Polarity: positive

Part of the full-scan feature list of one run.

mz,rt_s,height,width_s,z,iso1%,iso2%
146.166,42,2.8e2,4,1,12,-
202.973,43,1.6e2,3,-,-,-
110.001,43,8.2e2,3,-,-,-
223.987,43,6.6e2,3,-,-,-
200.971,43,5.1e2,4,-,-,-
198.939,43,4.7e2,4,1,23,-
182.963,43,4.1e2,4,-,-,-
640.869,43,3.8e2,3,1,64,52
112.008,43,3.5e2,4,-,-,-
638.866,43,3.0e2,4,-,-,-
225.988,43,2.7e2,4,1,18,-
639.867,43,2.6e2,3,-,-,-
426.892,43,2.5e2,4,-,-,-
224.991,43,2.4e2,4,-,-,-
382.923,43,2.4e2,4,-,-,-
384.921,43,2.2e2,4,-,-,-
125.988,43,2.2e2,4,-,-,-
151.036,43,1.9e2,5,-,-,-
654.842,43,1.9e2,3,-,-,-
540.868,43,1.6e2,3,-,-,-
201.975,43,1.6e2,4,-,-,-
128.021,44,2.1e2,5,-,-,-
114.990,44,1.9e2,4,-,-,-
312.916,44,1.9e2,4,-,-,-
268.948,44,1.7e2,3,-,-,-
398.898,44,1.6e2,4,-,-,-
111.011,44,3.3e2,5,-,-,-
131.129,45,4.2e2,6,-,-,-
114.102,45,3.8e2,3,-,-,-
322.862,46,4.1e2,2,-,-,-
290.844,47,2.9e3,3,-,-,-
206.881,47,1.7e3,3,-,-,-
122.924,47,1.1e3,4,-,-,-
542.719,47,1.0e3,3,-,-,-
292.845,47,9.8e2,3,-,-,-
632.635,47,8.4e2,3,-,-,-
716.596,47,8.4e2,2,-,-,-
458.761,47,7.9e2,3,-,-,-
718.594,47,5.7e2,2,-,-,-
544.718,47,5.6e2,3,-,-,-
634.636,47,5.6e2,3,-,-,-
548.681,47,5.5e2,3,-,-,-
800.552,47,5.3e2,3,-,-,-
806.517,47,4.4e2,2,-,-,-
722.559,47,3.8e2,3,-,-,-
550.677,47,3.0e2,3,-,-,-
890.477,47,2.9e2,2,-,-,-
970.463,47,2.8e2,2,-,-,-
892.475,47,2.5e2,2,-,-,-
710.639,47,2.0e2,3,-,-,-
546.718,47,1.6e2,2,-,-,-
208.886,48,5.7e2,3,-,-,-
460.761,48,4.1e2,3,-,-,-
124.925,48,2.2e2,4,-,-,-
418.947,48,2.1e2,2,-,-,-
208.972,49,1.0e3,3,-,-,-
112.897,49,5.5e2,2,-,-,-
114.895,49,3.1e2,2,-,-,-
213.074,49,8.0e2,2,-,-,-
224.988,49,3.5e2,2,-,-,-
185.033,50,1.0e3,2,-,-,-
240.866,50,2.3e2,2,-,-,-
139.917,50,2.3e2,3,-,-,-
174.896,50,2.0e2,6,-,-,-
147.075,51,5.6e2,3,-,-,-
258.110,51,2.4e2,3,-,-,-
104.101,51,6.8e2,5,-,-,-
148.062,52,2.9e2,3,-,-,-
219.027,52,2.6e2,4,-,-,-
455.107,53,4.8e2,3,-,-,-
175.118,54,2.3e2,9,-,-,-
353.081,54,2.1e2,3,-,-,-
263.014,55,5.5e2,8,-,-,-
458.177,55,9.1e2,2,-,-,-
723.178,55,5.7e2,3,-,-,-
383.075,55,5.3e2,5,-,-,-
116.384,55,3.3e2,2,-,-,-
117.073,55,2.9e2,2,-,-,-
553.106,56,9.0e2,2,-,-,-
783.189,56,3.6e2,3,-,-,-
490.168,56,3.0e2,3,-,-,-
127.041,56,2.4e2,3,-,-,-
1160.206,56,1.9e2,2,-,-,-
261.036,56,1.9e2,3,-,-,-
441.089,56,1.7e2,2,-,-,-
145.051,56,1.6e2,3,-,-,-
555.106,56,1.6e2,2,-,-,-
476.002,56,1.3e3,3,1,18,25
438.049,56,7.2e2,2,-,-,-
834.068,56,4.4e2,3,1,46,-
543.115,56,3.8e2,3,1,29,-
359.099,56,3.8e2,2,-,-,-
818.102,56,3.6e2,2,1,50,-
344.081,56,3.5e2,2,-,-,-
182.032,56,3.2e2,2,-,-,-
795.124,56,2.7e2,2,-,-,-
244.092,56,2.7e2,3,-,-,-
913.031,56,2.4e2,2,-,-,-
198.044,56,2.3e2,2,-,-,-
585.103,56,2.1e2,2,-,-,-
